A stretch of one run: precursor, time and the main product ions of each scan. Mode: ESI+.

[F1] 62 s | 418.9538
251.031 100
345.997 13
347.000 10
401.010 5

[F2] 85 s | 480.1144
158.013 21
186.008 13
204.018 89
222.029 65
230.051 13
242.051 17
243.053 18
315.050 28
332.083 16
333.058 100

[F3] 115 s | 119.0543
73.065 4
83.026 19
91.054 100
92.031 27
110.049 8

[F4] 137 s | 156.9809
97.028 5
110.975 6
128.986 27
146.997 100

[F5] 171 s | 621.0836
98.975 35
116.986 39
158.997 100
177.007 81
202.987 53
220.997 72
251.008 41
293.018 94
323.029 63
427.040 64

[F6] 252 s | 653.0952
119.011 6
120.966 13
185.042 13
199.022 10
217.033 7
265.009 17
283.019 100
375.054 27
393.065 91

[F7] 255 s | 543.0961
98.984 100
120.966 4
173.021 54
265.008 6
283.019 20

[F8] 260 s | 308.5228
111.002 31
120.008 22
129.018 28
134.005 21
143.010 27
144.008 22
156.997 32
166.003 25
189.005 100
212.008 39

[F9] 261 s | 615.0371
134.997 22
143.002 39
161.012 100
186.992 22
205.002 49
223.013 33
248.992 27
267.003 26
404.999 44
423.009 38

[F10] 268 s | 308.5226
98.013 22
111.002 33
120.008 20
129.018 28
143.011 26
156.997 28
166.003 25
180.000 24
189.005 100
212.008 36

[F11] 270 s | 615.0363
134.997 21
143.002 40
161.013 100
186.992 23
205.002 49
223.013 35
248.992 28
267.003 27
404.999 45
423.009 38

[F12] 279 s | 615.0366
134.997 17
143.002 45
161.013 100
186.992 24
205.002 49
223.013 33
248.992 30
267.002 26
404.999 47
423.009 43

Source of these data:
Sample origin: Solanum lycopersicum
Instrument: Q Exactive
Run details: material: Seed; extract: methanol-water (1:1); method: Scherzo column, positive ESI, Q Exactive
Study: Tomato Endophyte Positive Mode
